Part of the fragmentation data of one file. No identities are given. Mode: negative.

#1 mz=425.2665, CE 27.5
strong (>30%): 230.1399
medium (5-30%): 71.0491 130.0866 186.1493 231.1438
weak (<5%): 59.0125

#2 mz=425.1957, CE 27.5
strong (>30%): 59.0127
medium (5-30%): 71.0126 75.0076 89.0233 113.0235 425.1965
weak (<5%): 61.9871 73.0284 101.0235 161.0451 305.1250

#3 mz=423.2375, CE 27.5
strong (>30%): 341.2338
medium (5-30%): 59.0126 84.0206 95.0492 97.0284 97.0649 171.1021 193.0844 193.1226 215.1053 225.1497 233.1157 243.1600 264.0984 279.1225 342.2380 363.2106 423.2373

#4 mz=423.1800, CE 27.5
strong (>30%): 59.0127 423.1738
medium (5-30%): 71.0130 75.0077 78.9579 166.0432 261.1333

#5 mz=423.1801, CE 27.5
strong (>30%): 59.0128 71.0128 75.0077 423.1790
medium (5-30%): 61.9873 72.9921 73.0285 87.0073 89.0234 91.9553 96.9595 101.0236 113.0240 115.0757 118.9803 261.1344

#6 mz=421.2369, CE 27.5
strong (>30%): 78.9579 110.9844 185.0216
medium (5-30%): 253.2176
weak (<5%): 152.9953 421.2373

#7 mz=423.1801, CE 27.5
strong (>30%): 59.0126 71.0127 75.0077 423.1798
medium (5-30%): 57.0333 61.9871 72.9920 73.0284 85.0284 89.0234 101.0234 113.0236 115.0754 125.0966 157.0649 208.9631 261.1353 361.7849

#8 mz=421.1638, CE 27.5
strong (>30%): 59.0126 71.0127 143.0706 259.1187 421.1629
medium (5-30%): 57.0332 71.0491 75.0076 85.0285 89.0233 101.0234 113.0236 125.0965 241.1075 377.1830
weak (<5%): 73.0283 119.0339 361.1492

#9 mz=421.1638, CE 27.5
strong (>30%): 59.0126 71.0127 143.0706 259.1187 421.1629
medium (5-30%): 57.0332 71.0491 75.0076 85.0285 89.0233 101.0234 113.0236 125.0965 241.1075 377.1830
weak (<5%): 73.0283 119.0339 361.1492

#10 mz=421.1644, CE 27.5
strong (>30%): 59.0126 75.0076 421.1615
medium (5-30%): 61.9871 71.0127 72.9919 73.0284 85.0283 89.0234 96.9591 101.0233 113.0237 118.9801 187.0977 259.1187
weak (<5%): 138.0548 161.0446 231.1227

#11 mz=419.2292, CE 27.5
strong (>30%): 59.0126 87.0441

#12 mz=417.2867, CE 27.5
strong (>30%): 59.0126 357.2650
medium (5-30%): 75.0076 358.2686

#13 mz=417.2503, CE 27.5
strong (>30%): 59.0126 75.0076 331.2495 373.2600
medium (5-30%): 57.0333 157.1231 173.0597 187.0760 201.0549 215.0348 215.0706 243.0663 244.0741 285.2438 313.2392 320.0910 332.2531 374.2632

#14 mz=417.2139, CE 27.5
strong (>30%): 59.0126

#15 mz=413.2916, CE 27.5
strong (>30%): 59.0126

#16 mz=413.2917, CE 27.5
strong (>30%): 59.0126

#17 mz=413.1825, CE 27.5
strong (>30%): 59.0126

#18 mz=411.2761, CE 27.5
strong (>30%): 59.0126

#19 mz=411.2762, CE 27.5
strong (>30%): 59.0127

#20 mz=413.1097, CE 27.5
strong (>30%): 75.0076
medium (5-30%): 59.0126 109.0286 117.0184 134.0366 136.0159 311.1140 351.1086
weak (<5%): 135.0445 137.0240 151.0395 152.9953 179.0346 233.0819 339.1087

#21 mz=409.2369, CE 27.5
strong (>30%): 78.9579 152.9953
medium (5-30%): 96.9686 409.2370

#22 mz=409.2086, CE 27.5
strong (>30%): 59.0126 71.0127 101.0235 349.1872
medium (5-30%): 73.0283 75.0076 83.0125 85.0283 87.0076 89.0233 109.0287 113.0235 119.0344 134.0367 135.0453 141.0913 161.0450 350.1898

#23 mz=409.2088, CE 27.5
strong (>30%): 59.0126 349.1873
medium (5-30%): 71.0127 85.0284 89.0233 101.0235 113.0236 119.0342 161.0448 179.0556
weak (<5%): 73.0284 187.1335

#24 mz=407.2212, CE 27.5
strong (>30%): 78.9579 152.9952 171.0059
medium (5-30%): 96.9686
weak (<5%): 407.2228

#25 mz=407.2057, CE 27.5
strong (>30%): 278.1143 307.1923 329.1740
medium (5-30%): 59.0126 71.0127 123.0442 127.0758 171.1016 185.1178 197.1177 207.1002 209.1182 219.1003 221.0797 260.1035 279.1169 325.2019 347.1820

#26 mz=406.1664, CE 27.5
strong (>30%): 128.0345 143.0456 254.0786 272.0894 406.1665
medium (5-30%): 58.0287 59.0126 74.0236 86.0237 99.0554 133.0685 135.0556 146.0453 167.0818 179.0458 210.0881 277.1223 388.1563

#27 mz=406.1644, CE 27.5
strong (>30%): 61.9871

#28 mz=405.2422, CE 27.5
strong (>30%): 59.0126 70.0063
medium (5-30%): 61.9872 71.0127 75.0076 89.0232 94.0433 101.0233 166.9865 333.2444 381.0599

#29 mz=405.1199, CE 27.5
strong (>30%): 69.0334 97.0285 107.0129 125.0236 151.0031 242.0586 243.0661
medium (5-30%): 59.0126 71.0127 79.0177 95.0129 108.0210 123.0079 153.0186 163.0396 177.0190 297.0614 405.1203

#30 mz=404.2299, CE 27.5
strong (>30%): 61.9872
medium (5-30%): 59.0126

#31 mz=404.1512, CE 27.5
strong (>30%): 59.0126 71.0127 89.0234 101.0235 128.0346 143.0455 161.0451 272.0896 306.0773
medium (5-30%): 73.0284 74.0236 85.0285 99.0555 113.0237 119.0342 160.0070 243.1605 254.0787

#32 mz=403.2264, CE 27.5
strong (>30%): 59.0126 61.9871 87.0077
medium (5-30%): 71.0124 75.0075 77.0839 105.0627 187.9675 209.2677 243.8184 244.2189 256.7715

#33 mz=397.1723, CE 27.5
strong (>30%): 59.0126 71.0127 277.1297
medium (5-30%): 85.0284 101.0234 113.0236 161.0450 161.0814 187.0970 215.0924 305.1249
weak (<5%): 73.0284 87.0076 89.0233

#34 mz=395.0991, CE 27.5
strong (>30%): 135.0444 191.0347
medium (5-30%): 108.0207 109.0286 121.0287 147.0445 148.0525 163.0395 192.0418 289.1082 333.0992
weak (<5%): 75.0076 133.0284 134.0368 145.0286 173.0241 178.0266 193.0495

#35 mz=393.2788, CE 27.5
strong (>30%): 145.8879 199.1620 248.0189 262.1708

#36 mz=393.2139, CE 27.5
strong (>30%): 59.0126

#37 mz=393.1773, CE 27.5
strong (>30%): 59.0126 71.0127 89.0233 101.0234 163.0606 205.0715
medium (5-30%): 72.9919 73.0283 85.0284 87.0077 103.0391 113.0235 119.0341 131.0342 143.0343 145.0500 179.0556 393.1770

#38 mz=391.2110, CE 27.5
strong (>30%): 59.0126 291.1974 309.2073 331.1877
medium (5-30%): 111.0806 151.0757 165.1276 197.1177 207.0995 209.1546 219.1001 245.1155 287.1632 310.2096 313.1427 313.1789 331.1524 332.1936

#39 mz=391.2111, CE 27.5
strong (>30%): 59.0126 309.2075 331.1897
medium (5-30%): 139.0758 209.1155 219.0997 253.1060 291.1973 310.2106 332.1937 363.1670
weak (<5%): 71.0126 111.0804 217.0028 248.1027 249.1105 294.0975 313.1791

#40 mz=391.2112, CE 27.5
strong (>30%): 59.0126 111.0807 197.1181 219.1003 233.1160 309.2077 331.1893
medium (5-30%): 70.0094 169.1227 198.1214 211.1341 251.1140 291.1969 293.1245 310.2115
weak (<5%): 71.0126 220.1036 375.1780

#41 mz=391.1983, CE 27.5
strong (>30%): 59.0127
medium (5-30%): 89.0234
weak (<5%): 71.0128

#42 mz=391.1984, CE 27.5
strong (>30%): 59.0126
weak (<5%): 89.0234

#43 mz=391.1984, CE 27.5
strong (>30%): 59.0126
weak (<5%): 89.0234

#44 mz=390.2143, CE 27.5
strong (>30%): 61.9872
medium (5-30%): 59.0126

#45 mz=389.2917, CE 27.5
strong (>30%): 59.0126

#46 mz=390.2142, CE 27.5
strong (>30%): 61.9872
medium (5-30%): 59.0126

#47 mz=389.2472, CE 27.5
strong (>30%): 59.0126 80.9641 197.1181 255.2331 299.0451
medium (5-30%): 69.0332 71.0127 79.9562 94.9798 101.0233 122.9746 125.0960 152.9848 164.9854 179.1071 225.0078 237.2228 317.0551

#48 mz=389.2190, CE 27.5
strong (>30%): 59.0126 71.0127 85.0284 89.0233 101.0234 113.0235
medium (5-30%): 72.9920 73.0283 83.0128 95.0128 99.0078 119.0341 143.0344 159.0294 161.0450 179.0556 389.2191
weak (<5%): 87.0076

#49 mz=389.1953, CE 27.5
strong (>30%): 59.0126 209.1182 231.1005 245.1910 289.1815 307.1919
medium (5-30%): 83.0128 97.0650 123.0444 125.0964 137.0964 163.1123 185.1183 191.1439 207.1017 317.1726 329.1740 389.1962

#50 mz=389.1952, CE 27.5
strong (>30%): 59.0126 207.1006 289.1816 307.1920 329.1735
medium (5-30%): 71.0127 121.0652 137.0967 163.1122 179.1070 185.1179 191.1434 225.1135 245.1914 247.0961 308.1953 330.1758
weak (<5%): 290.1853

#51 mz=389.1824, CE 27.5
strong (>30%): 59.0126 183.1387 227.1289
medium (5-30%): 71.0127 75.0076 89.0233 113.0235 165.1280 184.1420 228.1321 329.2343 347.2444
weak (<5%): 73.0283 87.0440 101.0237 185.1176 243.1609 251.1293

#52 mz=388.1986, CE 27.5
strong (>30%): 61.9872

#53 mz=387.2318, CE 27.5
strong (>30%): 59.0127 71.0129 85.0283
medium (5-30%): 89.0233 101.0140 101.0233 113.0236 119.0342 161.0455 232.0120 261.9512

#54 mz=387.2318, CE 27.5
strong (>30%): 59.0127 89.0234
medium (5-30%): 53.0615 71.0126 85.0287 101.0237 175.1613 260.8699

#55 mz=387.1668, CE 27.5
strong (>30%): 59.0126 387.1667
medium (5-30%): 71.0127 89.0234 101.0234 113.0235 207.1023
weak (<5%): 85.0285 119.0340 163.1122

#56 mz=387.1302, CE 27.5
strong (>30%): 59.0126
medium (5-30%): 71.0126 85.0283 89.0234 101.0234 113.0235 119.0342 161.0450 239.1290 343.1411
weak (<5%): 73.0283 75.0077

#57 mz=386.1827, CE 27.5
strong (>30%): 61.9871

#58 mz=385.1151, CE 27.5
strong (>30%): 149.0239 164.0474 208.0377 223.0613
medium (5-30%): 121.0288 152.0110 163.0396 179.0708 193.0141 224.0648
weak (<5%): 135.0444 150.0274

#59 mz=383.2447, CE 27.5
strong (>30%): 59.0126 291.1973 309.2076
medium (5-30%): 71.0127 310.2108 323.0999 383.2437
weak (<5%): 61.9874 85.0285 89.0234 101.0235 113.0238 165.1279 211.1331 247.2061 285.0400 286.0450 291.2279

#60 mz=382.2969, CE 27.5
strong (>30%): 59.0126

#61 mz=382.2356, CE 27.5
strong (>30%): 114.0552
medium (5-30%): 58.0286 208.1342 267.1719 382.2355
weak (<5%): 225.1609 296.2350

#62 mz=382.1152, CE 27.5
strong (>30%): 158.0606 202.0508 382.1150
medium (5-30%): 59.0127 61.9871 71.0127 72.9920 75.0076 87.0076 98.0238 115.0547 130.0656 132.0448 161.0234 176.0712 220.0613 237.0610 249.0618

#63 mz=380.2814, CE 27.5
strong (>30%): 59.0126

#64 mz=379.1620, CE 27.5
strong (>30%): 59.0127 319.1406
medium (5-30%): 71.0128 89.0234
weak (<5%): 101.0235 119.0342 135.0446 157.0859

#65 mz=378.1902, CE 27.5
strong (>30%): 61.9871
medium (5-30%): 378.1900

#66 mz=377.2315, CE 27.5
strong (>30%): 171.1021 277.2177 295.2284 317.2101 377.2301
medium (5-30%): 59.0119 191.0347 296.2320 361.2007
weak (<5%): 135.0442 278.2209 318.2149

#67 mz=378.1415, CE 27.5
strong (>30%): 59.0127 334.1515 378.1413
medium (5-30%): 71.0127 71.0491 85.0284 86.0237 89.0234 101.0235 113.0236 119.0342 172.0975 309.1196
weak (<5%): 73.0283 95.0127 124.0760 128.0709 335.1548

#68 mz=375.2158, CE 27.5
strong (>30%): 95.0492 278.1140 293.2128
medium (5-30%): 59.0126 195.1387 223.1340 246.1242 275.2023 279.1173 294.2157 315.1947 338.1228
weak (<5%): 375.2152

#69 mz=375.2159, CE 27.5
strong (>30%): 59.0127 171.1022 275.2022 293.2130 315.1946 375.2144
medium (5-30%): 121.1016 217.0033 231.2112 276.2055 278.1143 294.2160 359.1869
weak (<5%): 95.0492 316.1987

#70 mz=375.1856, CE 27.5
strong (>30%): 291.0915 359.1541
medium (5-30%): 159.0840 292.0926 360.1558 375.1855

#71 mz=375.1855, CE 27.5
strong (>30%): 291.0916 359.1541
medium (5-30%): 159.0840 292.0929 360.1565 375.1839
weak (<5%): 59.0126

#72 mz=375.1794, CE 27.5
strong (>30%): 220.1468 221.1546 236.1055 293.1766
medium (5-30%): 59.0126 71.0127 174.9925 192.1154 217.0030 222.1583 237.1096 294.1798 375.1794
weak (<5%): 177.0919 285.0425 318.0973

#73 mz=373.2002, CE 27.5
strong (>30%): 291.1971 313.1791
medium (5-30%): 59.0127 121.1014 125.0963 185.1177 245.1921 292.2012 314.1828
weak (<5%): 197.1181 207.1002

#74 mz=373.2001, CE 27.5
strong (>30%): 291.1972
medium (5-30%): 59.0126 165.1280 247.2068 273.1868 292.2006 313.1792 373.2004
weak (<5%): 244.1082

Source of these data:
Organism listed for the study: Causonis japonica
MS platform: Q Exactive
Data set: Reference metabolome of Causonis japonica, several tissues, redundant spectra removed
